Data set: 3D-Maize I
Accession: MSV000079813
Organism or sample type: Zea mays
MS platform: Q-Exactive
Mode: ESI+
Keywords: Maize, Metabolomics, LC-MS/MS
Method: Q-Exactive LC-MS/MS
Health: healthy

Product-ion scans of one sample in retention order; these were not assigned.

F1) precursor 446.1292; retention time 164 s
<mz>109.0302 127.0409 137.0491 152.0490 153.0569 163.0289 164.0339 166.0524 179.0607 181.0398 194.0481 195.0526 196.0638 197.0671 224.0592 225.0664 238.0753</mz>
<y>44 43 78 33 93 117 49 42 78 159 155 51 999 117 138 84 118</y>

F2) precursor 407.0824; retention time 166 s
<mz>107.0120 125.0225 141.0541 153.0189 155.0335 166.0524 167.0554 169.0473 170.0505 185.0419 197.0447 200.0137 215.0372</mz>
<y>31 30 130 42 43 56 35 999 77 118 46 99 427</y>

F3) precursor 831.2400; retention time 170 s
<mz>95.0497 127.0394 138.0568 149.0471 165.0421 166.0499 167.0533 194.0448 195.0510 208.0604 226.0712</mz>
<y>39 34 31 50 53 999 94 232 50 140 86</y>

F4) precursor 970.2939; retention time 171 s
<mz>109.0289 151.0390 152.0445 166.0500 169.0495 181.0496 199.0602 208.0639 295.0811 313.0918</mz>
<y>34 999 91 67 273 282 39 30 122 207</y>

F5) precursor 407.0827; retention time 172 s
<mz>95.0109 107.0120 125.0212 141.0523 153.0186 155.0314 166.0522 169.0471 170.0508 185.0420 197.0426 215.0410 216.0266 407.0829</mz>
<y>43 30 44 124 34 37 33 999 83 120 50 35 43 54</y>

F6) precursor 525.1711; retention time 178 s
<mz>81.0340 109.0300 125.0615 151.0390 152.0424 152.0724 169.0495 194.0477 295.0809 313.0916</mz>
<y>39 34 36 999 128 34 192 32 101 69</y>

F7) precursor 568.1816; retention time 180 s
<mz>121.0652 127.0407 137.0613 149.0598 151.0406 153.0929 163.0775 177.0547 181.0497 181.0858 191.0704 209.0808 210.0871 237.0755 238.0826 332.1128 333.1221 360.1068</mz>
<y>184 110 144 431 113 125 104 489 420 276 336 794 112 999 152 579 171 223</y>

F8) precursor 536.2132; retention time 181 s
<mz>106.0429 121.0651 131.0510 148.0519 149.0598 151.0389 162.0311 163.0391 163.0751 177.0545 181.0497 181.0858 191.0703 209.0808 237.0755 238.0796 302.1017 330.0970</mz>
<y>49 65 67 124 201 163 89 52 74 197 142 78 270 205 999 164 297 151</y>

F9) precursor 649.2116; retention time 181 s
<mz>105.0704 133.0648 137.0612 161.0597 162.0654 177.0544 191.0703 193.0861 194.0920 209.0843 411.1342 412.1362 603.2038 649.2062</mz>
<y>133 256 51 999 136 104 126 374 33 65 122 50 121 140</y>

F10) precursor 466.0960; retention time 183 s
<mz>79.0168 95.0118 119.0106 123.1185 124.0148 125.0213 151.0391 169.0474 179.0321 195.0294 196.0366 197.0421 198.0456 216.0277 225.0405 241.0314 435.0773 436.0810</mz>
<y>164 49 89 40 250 82 49 53 74 71 45 999 84 65 150 87 446 120</y>

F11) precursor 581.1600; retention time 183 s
<mz>110.0605 122.0618 123.0452 127.0407 131.0511 138.0550 139.0601 151.0391 163.0774 166.0499 167.0535 177.0547 194.0481</mz>
<y>93 39 31 73 37 330 30 104 35 999 112 99 79</y>

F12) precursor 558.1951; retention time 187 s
<mz>85.0295 97.0298 127.0407 161.0620 193.0876 207.0905 220.1004 252.1231 253.1304 258.1100 259.1182 268.1226 286.1057 298.1284 299.1352 424.1799 512.2001 513.1972</mz>
<y>74 118 127 172 117 72 264 904 133 383 57 287 262 999 152 114 214 62</y>

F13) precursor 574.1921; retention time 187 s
<mz>85.0294 127.0407 133.0662 145.0305 145.0512 152.0727 161.0595 169.0133 177.0546 178.0610 192.0656 193.0889 215.0691 243.1030 336.1053 337.1093 382.1104 574.1901</mz>
<y>48 85 75 112 74 88 223 194 475 78 59 64 42 55 999 179 122 469</y>

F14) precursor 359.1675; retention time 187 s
<mz>102.0918 123.1184 133.0667 178.0502 214.0531 215.1256 287.1463 288.0861 288.1555 311.1505 359.1678</mz>
<y>155 55 107 71 148 183 785 124 95 44 999</y>

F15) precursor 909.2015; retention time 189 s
<mz>79.0160 119.0105 124.0132 125.0215 151.0391 179.0316 195.0266 196.0367 197.0420 198.0456 225.0408 241.0316 242.0423 287.0370 435.0771 436.0813 437.0857 466.1046</mz>
<y>98 68 178 52 37 62 63 40 650 55 111 161 37 139 999 272 44 37</y>

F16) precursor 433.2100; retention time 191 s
<mz>83.0505 111.0444 127.0772 129.0562 155.0702 156.0759 166.0498 167.0555 173.0809 194.0476 196.0606 197.0422 208.0634 217.1071 224.0564 389.1883 433.2055</mz>
<y>64 154 51 55 999 90 698 62 211 136 177 154 97 141 30 66 338</y>

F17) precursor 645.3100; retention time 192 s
<mz>81.0712 85.0298 103.0768 127.0394 131.0703 133.0663 145.0504 152.0707 153.0567 153.0760 161.0621 189.1143 191.0732 193.0889 439.2920 483.2541 484.2622 645.3071</mz>
<y>57 55 49 79 388 24 21 416 46 58 83 23 58 47 34 101 36 999</y>

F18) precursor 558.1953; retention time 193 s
<mz>85.0296 97.0296 127.0405 145.0509 161.0620 190.0268 193.0878 220.0968 221.1039 227.1106 229.1546 252.1229 253.1257 258.1104 298.1283 299.1353 424.1782 512.1995</mz>
<y>113 57 160 60 172 112 90 374 87 251 209 999 200 469 583 56 118 179</y>

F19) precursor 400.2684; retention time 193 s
<mz>95.0872 109.1030 110.0620 119.0860 133.1031 135.1189 166.0525 167.0730 175.1508 177.0578 193.1621 194.0482 211.1730 212.0593 354.2612 355.2715 383.1497 400.2668</mz>
<y>49 167 74 79 51 252 345 77 146 62 141 999 233 52 373 109 112 975</y>

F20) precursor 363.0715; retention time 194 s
<mz>81.0712 117.0352 123.0094 123.1180 141.0183 145.0285 149.0609 167.0726 169.0157 170.0194 177.0547 178.0606 202.1106</mz>
<y>44 49 254 44 178 358 39 45 771 69 999 144 72</y>

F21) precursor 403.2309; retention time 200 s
<mz>81.0712 95.0870 123.0459 123.1186 166.0499 167.0721 178.0500 194.0481 195.0517 196.0627 202.1099 208.0633 224.0578 226.0735 331.1737 331.2089 332.2120 403.2304</mz>
<y>33 26 25 62 783 27 114 241 110 29 31 56 31 35 49 694 138 999</y>

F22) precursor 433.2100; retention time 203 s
<mz>83.0506 111.0446 127.0766 129.0565 155.0703 156.0758 166.0499 173.0809 194.0484 196.0633 217.1104 389.1871 433.2081</mz>
<y>59 187 36 60 999 126 421 215 85 73 133 74 323</y>

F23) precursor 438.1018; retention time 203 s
<mz>85.0296 97.1024 99.0816 103.0405 131.0721 141.0542 169.0471 170.0522 173.1559 185.0449 197.0446 199.1360 213.0404 227.1279 275.1295 367.1732 407.0817 408.0924</mz>
<y>53 63 101 193 148 162 999 49 44 128 48 165 119 218 53 88 390 114</y>

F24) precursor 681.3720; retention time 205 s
<mz>86.0977 119.9890 130.9313 140.8709 147.0463 177.0574 207.0674 230.1169 447.2933 448.3071 519.3147 520.3191 560.2059 609.3457 610.3486 681.3671</mz>
<y>18 12 13 12 14 13 26 44 251 61 193 82 13 395 120 999</y>

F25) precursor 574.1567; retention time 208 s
<mz>123.0090 127.0407 141.0193 145.0304 169.0132 177.0546 178.0606 195.0677 363.0769</mz>
<y>66 80 44 237 418 999 95 31 80</y>

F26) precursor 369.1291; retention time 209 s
<mz>119.0508 123.1184 137.0597 147.0460 161.0620 167.0729 175.0415 187.0775 199.0781 207.0650 208.0696 231.0836 259.0755 260.0870 263.1108 291.1013 292.1112 323.1270</mz>
<y>135 107 393 196 330 169 417 109 154 999 86 91 173 166 159 635 120 174</y>

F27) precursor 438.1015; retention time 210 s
<mz>123.1179 131.0719 141.0531 156.0408 169.0472 170.0521 185.0448 197.0435 202.1094 213.0400 216.0291 229.1264 249.1529 259.0478 277.1450 367.1768 407.0824 408.0948</mz>
<y>33 148 62 49 999 40 118 33 40 131 44 37 168 39 50 58 482 164</y>

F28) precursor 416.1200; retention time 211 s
<mz>95.0507 109.0663 122.0615 123.0458 127.0407 137.0616 149.0477 165.0444 166.0499 167.0555 167.0724 181.0523 194.0451 208.0608 273.1667 345.1483 345.1882 346.1914</mz>
<y>58 43 37 47 41 38 74 50 999 107 65 49 131 143 280 36 687 67</y>

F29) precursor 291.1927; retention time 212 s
<mz>81.0711 86.0611 87.0446 95.0867 97.0660 101.0612 105.0708 107.0869 121.1030 123.1181 143.0960 157.1032 159.1183 172.0968 173.1022 186.1126 187.1171 202.1092</mz>
<y>111 55 646 43 57 392 31 32 54 110 111 39 36 999 125 677 41 54</y>

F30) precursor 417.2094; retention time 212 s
<mz>87.0451 166.0500 167.0544 167.0723 177.0574 181.0519 194.0476 273.1671 274.1759 345.1886 346.1983 417.2096</mz>
<y>24 286 102 97 52 60 79 415 50 779 176 999</y>

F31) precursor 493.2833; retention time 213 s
<mz>85.0297 98.0977 112.1134 121.0668 123.1178 149.0610 155.1203 177.0569 179.0342 195.0295 209.0812 211.1358 225.0406 229.2060 251.0735 265.0905 463.0777 493.2809</mz>
<y>73 100 91 76 95 120 286 203 337 74 504 77 455 73 109 324 89 999</y>

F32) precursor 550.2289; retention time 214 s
<mz>103.0546 106.0417 121.0649 131.0508 134.0381 148.0520 149.0598 162.0314 163.0753 177.0546 181.0863 191.0702 192.0738 209.0808 237.0757 238.0792</mz>
<y>35 36 76 54 32 114 182 74 74 160 45 284 45 108 999 165</y>

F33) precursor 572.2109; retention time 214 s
<mz>127.0407 161.0625 169.0156 177.0572 204.1053 217.1124 235.1203 236.1277 260.0930 266.1126 266.1388 267.1467 312.1440 313.1465 408.1878 438.1944 526.2058 572.2160</mz>
<y>78 68 78 226 81 61 513 58 64 41 999 189 657 116 59 57 143 55</y>

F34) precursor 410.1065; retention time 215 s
<mz>81.0711 86.0978 95.0119 96.0191 97.0274 125.0222 127.0384 128.0459 131.0721 141.0533 157.0493 169.0496 177.0571 185.0448 186.0511 337.2078 379.0874 380.0996</mz>
<y>97 109 125 213 101 126 122 108 382 133 308 340 276 429 101 230 999 327</y>

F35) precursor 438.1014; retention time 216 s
<mz>81.0712 119.0862 121.1607 123.1186 125.0229 131.0713 141.0535 149.0243 155.0326 169.0472 170.0511 185.0434 185.1189 197.0439 213.0401 309.1792 407.0816 408.0937</mz>
<y>61 37 36 67 61 69 153 49 42 999 66 78 63 88 185 42 627 184</y>

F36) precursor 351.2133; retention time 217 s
<mz>81.0713 86.0613 87.0454 101.0613 109.1025 119.0868 123.1189 143.0961 145.0513 147.0459 159.1190 177.0571 191.0721 202.1088 266.1934 289.0784 333.2122 351.2140</mz>
<y>104 56 36 216 32 36 129 104 42 30 138 36 30 78 59 47 32 999</y>

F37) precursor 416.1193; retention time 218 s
<mz>95.0508 110.0613 120.0459 127.0407 149.0492 165.0442 166.0500 167.0552 167.0724 181.0523 191.0730 194.0452 208.0638 345.1935</mz>
<y>61 37 47 45 59 60 999 139 113 88 56 98 130 42</y>

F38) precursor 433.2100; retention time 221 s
<mz>83.0497 101.0612 111.0456 127.0773 129.0560 155.0703 156.0760 166.0500 173.0811 217.1070 218.1129 389.1787 433.2072</mz>
<y>68 41 156 46 35 999 95 207 188 134 46 75 330</y>

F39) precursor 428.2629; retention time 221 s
<mz>81.0711 109.0295 117.0343 123.0815 123.1183 127.0399 145.0304 147.0462 177.0546 261.0300 287.0483 336.2508 337.2589 382.2562 383.1497 383.2607 419.0742 428.2615</mz>
<y>23 32 23 24 22 24 205 80 570 30 25 278 78 395 130 128 74 999</y>

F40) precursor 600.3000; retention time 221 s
<mz>76.0222 81.0710 85.0297 127.0403 144.0131 147.0440 148.0494 162.0218 167.0723 179.0486 233.0620 257.1934 275.2004 293.2157 308.0915 371.1171 372.1226 600.2978</mz>
<y>387 77 128 66 136 649 153 545 161 999 182 143 535 196 304 64 74 76</y>

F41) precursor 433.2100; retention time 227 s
<mz>83.0506 111.0456 127.0770 129.0563 137.0613 155.0702 156.0737 166.0520 173.0808 217.1070 389.1790 433.2073</mz>
<y>60 150 56 51 37 999 94 117 248 142 86 337</y>

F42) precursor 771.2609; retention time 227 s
<mz>127.0406 137.0610 139.9685 147.0457 175.0397 184.0761 204.0415 205.0473 206.0520 207.0685 262.2575 290.0498 291.1064 303.2347 429.1569 455.0070 455.7134 771.2650</mz>
<y>70 81 67 137 84 280 91 999 144 312 87 67 81 85 185 78 85 822</y>

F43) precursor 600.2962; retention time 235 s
<mz>81.0712 95.0870 107.0870 179.0512 224.1132 231.0471 242.1206 270.1077 275.2019 282.1516 344.1392 350.2146 368.2259 384.1711 453.2414 454.2448 455.2508 525.2745</mz>
<y>74 68 62 74 56 58 254 67 92 135 121 171 112 146 999 358 72 59</y>

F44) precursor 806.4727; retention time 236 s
<mz>103.0770 117.0921 131.0704 132.0751 147.0441 181.0515 184.0753 189.1139 329.1067 371.1178</mz>
<y>116 33 999 76 181 34 32 35 31 34</y>

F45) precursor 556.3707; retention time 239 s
<mz>103.0403 103.0769 117.0925 131.0704 132.0751 145.0285 169.0521 177.0546 178.0601 189.1141 369.8131 484.2625</mz>
<y>41 105 31 999 39 225 130 815 48 35 32 42</y>

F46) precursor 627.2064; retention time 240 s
<mz>119.0508 147.0440 148.0473 177.0573 181.0494 191.0721 207.0680 209.0831 371.1121 372.1222</mz>
<y>88 999 122 74 150 52 73 62 295 70</y>

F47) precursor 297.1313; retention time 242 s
<mz>81.0712 83.0506 83.0864 95.0867 103.0766 107.0867 109.1027 111.0452 123.1185 133.0650 134.0693 202.1104 225.1124 232.9317 250.9407 251.1301 297.1308</mz>
<y>46 11 14 14 11 19 22 12 24 246 22 13 22 51 49 51 999</y>

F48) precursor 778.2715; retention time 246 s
<mz>119.0496 147.0441 148.0495 177.0572 181.0494 184.0763 207.0655 209.0839 371.1117 372.1158</mz>
<y>71 999 112 43 98 72 102 44 327 65</y>

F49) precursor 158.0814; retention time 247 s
<mz>86.0617 87.0457 90.9493 90.9773 97.0093 102.0931 106.9937 107.9522 112.0776 113.9656 125.0045 125.9629 128.9528 131.9763 135.9474 146.9637 153.9585 158.0838</mz>
<y>342 71 62 55 81 210 85 47 83 78 283 47 170 56 99 146 95 999</y>

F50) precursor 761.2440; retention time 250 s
<mz>91.0556 119.0508 147.0440 148.0493 177.0570 181.0493 184.0732 207.0684 371.1123 372.1218</mz>
<y>52 87 999 121 50 117 105 79 246 49</y>

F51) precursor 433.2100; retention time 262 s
<mz>83.0504 111.0445 127.0770 129.0563 155.0703 156.0739 173.0812 217.1071 389.1812 433.2061</mz>
<y>64 165 70 45 999 99 198 164 77 349</y>

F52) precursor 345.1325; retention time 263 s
<mz>87.0456 123.1185 131.0494 191.0705 225.0935 241.2398 253.0901 267.1059 270.0905 284.1081 285.1165 295.1022 313.1069 314.1118</mz>
<y>56 64 163 157 68 90 93 63 50 31 71 160 999 368</y>

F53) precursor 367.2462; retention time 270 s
<mz>81.0712 84.0822 90.9778 95.0871 123.1181 147.0459 202.1104 277.0901 289.0909 335.0905 336.0998 337.1122 367.2454</mz>
<y>14 15 16 20 30 14 18 28 20 115 32 87 999</y>

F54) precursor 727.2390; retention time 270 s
<mz>109.1030 119.0508 147.0440 148.0495 167.0727 181.0520 217.0883 233.0834 245.0807 246.0878 279.1038 339.1273 353.1072 367.1237 368.1273 399.1436 563.1999 599.5161</mz>
<y>30 111 999 91 125 88 39 34 768 111 31 49 36 113 86 182 30 89</y>

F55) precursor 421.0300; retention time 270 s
<mz>140.0261 142.0232 156.0210 221.9983 229.0759 230.0856 237.0462 253.0530 257.0708 258.0784 265.0539 267.0485 277.0527 281.0364 293.0476 321.0421 403.0233 421.0255</mz>
<y>53 13 34 18 18 20 13 55 19 42 47 13 16 21 38 14 25 999</y>

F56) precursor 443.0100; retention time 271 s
<mz>123.1185 133.0662 178.0284 242.9770 243.9825 345.0453 425.0034 443.0075</mz>
<y>5 5 17 20 13 7 9 999</y>

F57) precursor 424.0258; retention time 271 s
<mz>142.0233 158.0202 223.9988 229.0792 230.0859 255.0497 256.0571 258.0784 259.0848 267.0497 268.0550 279.0548 283.0384 295.0444 296.0535 405.0196 406.0214 424.0258</mz>
<y>81 43 32 35 41 97 32 72 35 61 47 30 41 60 35 46 30 999</y>

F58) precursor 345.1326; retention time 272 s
<mz>87.0455 107.0869 109.1024 113.0612 123.1181 131.0510 191.0730 225.0934 241.2385 253.0903 267.1050 281.0840 285.1158 295.1015 299.0948 313.1070 314.1111 329.1407</mz>
<y>107 35 38 143 38 184 145 42 50 124 88 33 124 209 41 999 297 33</y>

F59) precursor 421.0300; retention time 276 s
<mz>140.0262 142.0250 156.0212 222.0019 229.0753 230.0852 237.0506 253.0534 255.0534 257.0713 258.0786 265.0537 277.0563 281.0414 293.0481 339.0598 403.0143 421.0257</mz>
<y>40 12 26 13 18 16 13 39 12 21 35 39 14 16 29 11 26 999</y>

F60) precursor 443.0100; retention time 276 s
<mz>120.1341 123.1187 133.0665 222.1230 242.9759 443.0074</mz>
<y>18 26 22 18 18 999</y>

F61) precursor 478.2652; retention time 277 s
<mz>81.0710 119.0862 133.0650 134.0701 196.9342 234.2344 298.1416 317.2127 437.8185</mz>
<y>58 58 999 366 60 59 223 115 56</y>

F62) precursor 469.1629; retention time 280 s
<mz>90.8735 123.1182 133.0660 172.0994 345.6892 457.6919 469.1627</mz>
<y>57 82 213 92 73 67 999</y>

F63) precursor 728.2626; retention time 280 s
<mz>95.0867 107.0502 119.0509 147.0441 148.0499 167.0724 229.0883 231.1052 245.0810 246.0880 368.1308 383.1490 384.1520 599.5046 600.5135</mz>
<y>55 45 72 999 107 113 52 71 210 62 86 599 171 111 34</y>

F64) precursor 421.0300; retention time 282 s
<mz>81.0713 123.1183 140.0270 156.0224 202.1092 224.0587 230.0855 253.0562 257.0735 258.0834 265.0512 277.0562 286.0776 293.0521 294.0567 358.4024 376.2589 421.0257</mz>
<y>13 13 25 33 13 11 11 50 15 41 24 15 11 38 11 9 11 999</y>

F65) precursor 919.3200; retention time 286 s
<mz>91.0558 119.0496 147.0441 148.0475 167.0727 181.0508 191.0731 205.0883 207.0684 245.0844 349.1124 381.1411 573.2114 574.2261</mz>
<y>58 133 999 118 98 45 61 59 80 71 66 63 170 91</y>

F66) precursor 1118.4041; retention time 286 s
<mz>91.0556 119.0495 147.0441 148.0475 167.0704 245.0571 245.0807 246.0882 307.1007 339.1290 367.1173 368.1302 381.1425 399.1439 417.1543 563.1909</mz>
<y>50 107 999 99 115 46 756 94 40 60 96 44 41 143 72 115</y>

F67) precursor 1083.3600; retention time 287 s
<mz>91.0556 107.0508 119.0495 133.0657 147.0442 148.0497 167.0705 181.0521 245.0847 367.1254 383.1494 399.1497</mz>
<y>70 31 125 31 999 93 171 61 293 76 114 81</y>

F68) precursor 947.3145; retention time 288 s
<mz>105.0705 133.0649 147.0461 161.0598 162.0649 175.0387 177.0568 189.0542 191.0727 193.0885 194.0910 205.0499 207.0655 208.0708 351.1254 783.2604 784.2725 903.3387</mz>
<y>287 334 429 999 55 126 68 53 157 206 39 165 257 44 43 375 220 56</y>

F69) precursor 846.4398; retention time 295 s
<mz>107.0870 119.0858 120.0906 135.0807 147.0461 184.0752 281.1426 415.2123 416.2219</mz>
<y>33 999 91 291 136 38 34 204 30</y>

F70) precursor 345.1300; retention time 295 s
<mz>131.0494 159.0464 191.0703 210.0703 225.0910 253.0859 267.1064 270.0923 281.0807 284.1069 285.1120 295.0965 296.1057 298.0876 299.0963 313.1069 314.1111 315.1211</mz>
<y>148 37 144 33 71 100 67 49 57 36 118 137 39 33 49 999 344 42</y>

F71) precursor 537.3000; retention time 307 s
<mz>81.0712 82.8943 95.0869 191.0320 537.3048</mz>
<y>18 9 19 10 999</y>

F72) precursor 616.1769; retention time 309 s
<mz>498.1500 499.1533 557.1636 558.1664 559.1686 616.1768</mz>
<y>114 51 544 248 27 999</y>

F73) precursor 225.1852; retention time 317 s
<mz>81.0706 83.0862 85.0290 90.9773 95.0861 97.0653 97.1018 99.0445 109.1016 113.0600 121.1017 123.1173 129.1276 158.0814 179.1797 207.1778 208.0639 225.1886</mz>
<y>268 999 907 150 396 269 177 134 386 192 123 246 206 122 145 342 156 838</y>

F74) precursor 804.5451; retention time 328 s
<mz>81.0705 86.0970 95.0860 124.9999 146.9818 184.0734 185.0769 621.4847 622.4891 745.4777 746.4799 804.5454</mz>
<y>46 237 36 57 330 999 55 136 70 71 34 105</y>
